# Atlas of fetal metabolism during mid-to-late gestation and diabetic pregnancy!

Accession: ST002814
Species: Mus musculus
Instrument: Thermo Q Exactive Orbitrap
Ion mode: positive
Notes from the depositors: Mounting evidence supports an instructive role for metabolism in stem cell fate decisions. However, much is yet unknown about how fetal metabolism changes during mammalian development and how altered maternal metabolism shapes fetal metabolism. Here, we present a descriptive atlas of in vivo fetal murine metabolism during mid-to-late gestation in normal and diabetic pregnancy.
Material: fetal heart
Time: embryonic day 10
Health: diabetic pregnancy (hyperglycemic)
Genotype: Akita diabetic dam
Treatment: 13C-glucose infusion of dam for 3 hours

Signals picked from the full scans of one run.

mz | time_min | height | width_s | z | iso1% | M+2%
277.0143 | 6.76 | 2.0e4 | 16 | - | - | -
435.0797 | 6.76 | 2.0e4 | 13 | - | - | -
408.1439 | 6.82 | 2.3e5 | 25 | 1 | 16 | -
220.1181 | 6.82 | 2.2e5 | 22 | - | - | -
289.0491 | 6.82 | 1.6e5 | 22 | - | - | -
162.0764 | 6.82 | 1.5e5 | 28 | 1 | 16 | 26
203.0917 | 6.82 | 1.4e5 | 22 | - | - | -
212.1053 | 6.82 | 1.3e5 | 58 | - | - | -
216.0634 | 6.82 | 1.2e5 | 22 | - | - | -
264.1080 | 6.82 | 1.1e5 | 25 | - | - | -
129.0410 | 6.82 | 9.3e4 | 16 | - | - | -
307.0595 | 6.82 | 7.3e4 | 19 | - | - | -
268.1030 | 6.82 | 6.6e4 | 19 | - | - | -
390.1335 | 6.82 | 6.2e4 | 19 | - | - | -
212.0518 | 6.82 | 6.1e4 | 32 | - | - | -
716.0256 | 6.82 | 5.5e4 | 25 | - | - | -
720.0198 | 6.82 | 5.3e4 | 25 | - | - | -
213.0159 | 6.82 | 5.0e4 | 16 | - | - | -
230.0424 | 6.82 | 4.3e4 | 22 | - | - | -
212.0697 | 6.82 | 4.2e4 | 25 | - | - | -
80.9486 | 6.82 | 4.2e4 | 19 | - | - | -
139.0756 | 6.82 | 4.0e4 | 19 | - | - | -
183.0403 | 6.82 | 3.8e4 | 28 | - | - | -
163.0716 | 6.82 | 3.3e4 | 19 | - | - | -
330.1299 | 6.82 | 3.0e4 | 16 | - | - | -
384.1499 | 6.82 | 2.9e4 | 28 | - | - | -
286.1400 | 6.82 | 2.8e4 | 32 | - | - | -
391.9611 | 6.82 | 2.7e4 | 29 | - | - | -
150.0762 | 6.82 | 2.7e4 | 35 | - | - | -
250.0681 | 6.82 | 2.6e4 | 22 | - | - | -
228.0984 | 6.82 | 2.6e4 | 25 | - | - | -
166.0865 | 6.82 | 2.5e4 | 41 | - | - | -
209.0829 | 6.82 | 2.4e4 | 16 | - | - | -
270.1281 | 6.82 | 2.3e4 | 13 | - | - | -
234.1088 | 6.82 | 2.2e4 | 19 | - | - | -
173.0213 | 6.82 | 2.1e4 | 16 | - | - | -
400.1172 | 6.82 | 1.9e4 | 13 | - | - | -
95.0608 | 6.82 | 1.6e4 | 26 | - | - | -
165.0761 | 6.87 | 2.7e5 | 22 | 1 | 12 | 29
349.1178 | 6.87 | 2.6e5 | 25 | 1 | 18 | -
304.0867 | 6.87 | 2.4e5 | 19 | - | - | -
148.0970 | 6.87 | 2.2e5 | 28 | - | - | -
313.9835 | 6.87 | 1.8e5 | 19 | 1 | 19 | -
322.1068 | 6.87 | 1.5e5 | 19 | - | - | -
206.1335 | 6.87 | 1.4e5 | 19 | - | - | -
186.0968 | 6.87 | 1.4e5 | 22 | 1 | 19 | -
413.0976 | 6.87 | 1.3e5 | 16 | - | - | -
147.0654 | 6.87 | 1.2e5 | 19 | - | - | -
212.0157 | 6.87 | 1.1e5 | 22 | - | - | -
202.0715 | 6.87 | 1.1e5 | 25 | 1 | 20 | -
258.0450 | 6.87 | 1.0e5 | 16 | - | - | -
212.1797 | 6.87 | 1.0e5 | 28 | - | - | -
129.0550 | 6.87 | 9.6e4 | 19 | - | - | -
226.1092 | 6.87 | 7.0e4 | 19 | - | - | -
303.0903 | 6.87 | 6.4e4 | 13 | - | - | -
380.0968 | 6.87 | 6.0e4 | 22 | - | - | -
287.0601 | 6.87 | 5.9e4 | 16 | - | - | -
188.1034 | 6.87 | 5.3e4 | 19 | - | - | -
212.0741 | 6.87 | 5.1e4 | 70 | - | - | -
276.1916 | 6.87 | 5.1e4 | 16 | - | - | -
312.9871 | 6.87 | 4.6e4 | 16 | - | - | -
190.0825 | 6.87 | 4.4e4 | 19 | - | - | -
203.1233 | 6.87 | 4.1e4 | 16 | - | - | -
254.0697 | 6.87 | 3.9e4 | 22 | - | - | -
248.1130 | 6.87 | 3.3e4 | 25 | - | - | -
194.0099 | 6.87 | 3.2e4 | 16 | - | - | -
135.0750 | 6.87 | 2.7e4 | 13 | - | - | -
198.0109 | 6.87 | 2.3e4 | 16 | - | - | -
356.0915 | 6.87 | 2.3e4 | 13 | - | - | -
201.0162 | 6.92 | 2.9e5 | 16 | - | - | -
212.0869 | 6.92 | 1.6e5 | 32 | - | - | -
340.0475 | 6.92 | 1.3e5 | 22 | - | - | -
574.0951 | 6.92 | 9.3e4 | 22 | - | - | -
177.0439 | 6.92 | 8.6e4 | 16 | - | - | -
204.0262 | 6.92 | 8.0e4 | 12 | - | - | -
175.0604 | 6.92 | 7.8e4 | 19 | - | - | -
210.0617 | 6.92 | 7.1e4 | 16 | - | - | -
79.0073 | 6.92 | 6.8e4 | 16 | - | - | -
332.0752 | 6.92 | 6.7e4 | 25 | - | - | -
157.0498 | 6.92 | 6.6e4 | 16 | - | - | -
236.0061 | 6.92 | 6.4e4 | 16 | - | - | -
552.0600 | 6.92 | 6.2e4 | 16 | - | - | -
111.0446 | 6.92 | 4.9e4 | 16 | - | - | -
874.0744 | 6.92 | 4.9e4 | 12 | - | - | -
607.0580 | 6.92 | 4.5e4 | 16 | - | - | -
554.0584 | 6.92 | 4.4e4 | 16 | - | - | -
120.0473 | 6.92 | 4.2e4 | 22 | - | - | -
551.0618 | 6.92 | 3.9e4 | 12 | - | - | -
605.0615 | 6.92 | 3.8e4 | 16 | - | - | -
872.0767 | 6.92 | 3.8e4 | 12 | - | - | -
360.1403 | 6.92 | 3.8e4 | 22 | - | - | -
348.0705 | 6.92 | 3.7e4 | 12 | - | - | -
876.0725 | 6.92 | 3.2e4 | 16 | - | - | -
209.9876 | 6.92 | 3.0e4 | 16 | - | - | -
299.2556 | 6.92 | 2.6e4 | 22 | - | - | -
191.1108 | 6.92 | 2.5e4 | 38 | - | - | -
196.0072 | 6.92 | 2.4e4 | 16 | - | - | -
229.1125 | 6.97 | 2.8e5 | 22 | - | - | -
120.0304 | 6.97 | 2.4e5 | 16 | - | - | -
163.0604 | 6.97 | 2.4e5 | 22 | - | - | -
212.1123 | 6.97 | 2.3e5 | 19 | - | - | -
310.1135 | 6.97 | 2.0e5 | 16 | - | - | -
338.0503 | 6.97 | 1.8e5 | 22 | - | - | -
707.0766 | 6.97 | 1.8e5 | 16 | - | - | -
212.0124 | 6.97 | 1.5e5 | 35 | - | - | -
285.1287 | 6.97 | 1.5e5 | 22 | 1 | 26 | -
721.0558 | 6.97 | 1.2e5 | 16 | - | - | -
102.1283 | 6.97 | 1.2e5 | 19 | - | - | -
292.1030 | 6.97 | 1.2e5 | 16 | - | - | -
178.0713 | 6.97 | 1.1e5 | 19 | - | - | -
336.0533 | 6.97 | 1.0e5 | 16 | - | - | -
446.0542 | 6.97 | 9.5e4 | 19 | - | - | -
79.2292 | 6.97 | 9.0e4 | 16 | - | - | -
179.0408 | 6.97 | 9.0e4 | 16 | - | - | -
231.1180 | 6.97 | 8.9e4 | 19 | - | - | -
226.1027 | 6.97 | 8.4e4 | 22 | - | - | -
230.1145 | 6.97 | 7.9e4 | 25 | - | - | -
444.0570 | 6.97 | 7.7e4 | 19 | - | - | -
120.0515 | 6.97 | 7.3e4 | 19 | - | - | -
342.0446 | 6.97 | 7.0e4 | 19 | - | - | -
79.4511 | 6.97 | 6.9e4 | 16 | - | - | -
499.0569 | 6.97 | 6.8e4 | 19 | - | - | -
85.0292 | 6.97 | 6.2e4 | 16 | - | - | -
285.0472 | 6.97 | 6.1e4 | 19 | - | - | -
448.0512 | 6.97 | 6.0e4 | 16 | - | - | -
212.1390 | 6.97 | 5.8e4 | 41 | - | - | -
232.1218 | 6.97 | 5.5e4 | 16 | - | - | -
187.0603 | 6.97 | 5.5e4 | 16 | - | - | -
259.1218 | 6.97 | 5.3e4 | 16 | - | - | -
501.0537 | 6.97 | 5.2e4 | 19 | - | - | -
220.0642 | 6.97 | 5.1e4 | 19 | - | - | -
287.0441 | 6.97 | 5.1e4 | 12 | - | - | -
497.0594 | 6.97 | 5.0e4 | 16 | - | - | -
196.0816 | 6.97 | 4.8e4 | 19 | - | - | -
873.0771 | 6.97 | 4.7e4 | 16 | - | - | -
553.0592 | 6.97 | 4.7e4 | 16 | - | - | -
127.0394 | 6.97 | 4.6e4 | 16 | - | - | -
156.0511 | 6.97 | 4.5e4 | 44 | - | - | -
283.0502 | 6.97 | 4.5e4 | 16 | - | - | -
257.1497 | 6.97 | 4.2e4 | 58 | - | - | -
198.0234 | 6.97 | 4.2e4 | 16 | - | - | -
380.0487 | 6.97 | 3.9e4 | 12 | - | - | -
195.0878 | 6.97 | 3.7e4 | 25 | - | - | -
555.0569 | 6.97 | 3.7e4 | 12 | - | - | -
156.9843 | 6.97 | 3.3e4 | 25 | - | - | -
192.0508 | 6.97 | 2.7e4 | 16 | - | - | -
168.9609 | 6.97 | 2.5e4 | 19 | - | - | -
246.0975 | 6.97 | 2.5e4 | 19 | - | - | -
300.1292 | 7.02 | 2.9e5 | 12 | - | - | -
186.1071 | 7.02 | 2.9e5 | 16 | - | - | -
223.0816 | 7.02 | 2.7e5 | 19 | - | - | -
240.1181 | 7.02 | 2.6e5 | 19 | 1 | 11 | -
145.0498 | 7.02 | 2.1e5 | 19 | - | - | -
237.1076 | 7.02 | 1.9e5 | 16 | - | - | -
274.0916 | 7.02 | 1.6e5 | 19 | - | - | -
308.0912 | 7.02 | 1.5e5 | 22 | - | - | -
231.0978 | 7.02 | 1.4e5 | 38 | - | - | -
218.0448 | 7.02 | 1.4e5 | 19 | - | - | -
135.0669 | 7.02 | 1.3e5 | 19 | - | - | -
213.0947 | 7.02 | 1.3e5 | 32 | - | - | -
302.1448 | 7.02 | 1.0e5 | 16 | - | - | -
183.0970 | 7.02 | 1.0e5 | 12 | - | - | -
330.1394 | 7.02 | 1.0e5 | 25 | - | - | -
181.0335 | 7.02 | 9.8e4 | 19 | - | - | -
256.1657 | 7.02 | 9.5e4 | 65 | - | - | -
360.1501 | 7.02 | 8.9e4 | 12 | - | - | -
301.0747 | 7.02 | 8.6e4 | 16 | - | - | -
216.0869 | 7.02 | 8.5e4 | 25 | - | - | -
148.0606 | 7.02 | 7.7e4 | 25 | - | - | -
287.1356 | 7.02 | 4.9e4 | 19 | - | - | -
288.2900 | 7.02 | 4.9e4 | 19 | - | - | -
183.0439 | 7.02 | 4.8e4 | 25 | - | - | -
401.2147 | 7.02 | 4.6e4 | 29 | - | - | -
240.1085 | 7.02 | 4.5e4 | 22 | - | - | -
239.1144 | 7.02 | 4.4e4 | 16 | - | - | -
209.0691 | 7.02 | 4.3e4 | 32 | - | - | -
404.2069 | 7.02 | 4.3e4 | 22 | - | - | -
246.1397 | 7.02 | 3.4e4 | 16 | - | - | -
188.0922 | 7.02 | 3.4e4 | 28 | - | - | -
278.0191 | 7.02 | 3.3e4 | 12 | - | - | -
182.0486 | 7.02 | 2.8e4 | 22 | - | - | -
723.0521 | 7.02 | 2.5e4 | 12 | - | - | -
205.0822 | 7.02 | 2.2e4 | 16 | - | - | -
182.0677 | 7.02 | 2.2e4 | 16 | - | - | -
115.9580 | 7.02 | 2.0e4 | 19 | - | - | -
361.0876 | 7.08 | 3.0e5 | 19 | - | - | -
331.1533 | 7.08 | 3.0e5 | 16 | - | - | -
233.0635 | 7.08 | 2.8e5 | 13 | - | - | -
219.0269 | 7.08 | 2.8e5 | 13 | - | - | -
206.0631 | 7.08 | 2.1e5 | 13 | - | - | -
229.1186 | 7.08 | 1.8e5 | 71 | - | - | -
244.0796 | 7.08 | 1.7e5 | 13 | - | - | -
174.0876 | 7.08 | 1.6e5 | 22 | - | - | -
193.0951 | 7.08 | 1.4e5 | 19 | - | - | -
304.1003 | 7.08 | 1.3e5 | 13 | - | - | -
307.0266 | 7.08 | 1.1e5 | 19 | - | - | -
261.1380 | 7.08 | 1.1e5 | 16 | - | - | -
176.0920 | 7.08 | 1.1e5 | 19 | - | - | -
312.1165 | 7.08 | 1.0e5 | 13 | - | - | -
332.0911 | 7.08 | 9.3e4 | 32 | - | - | -
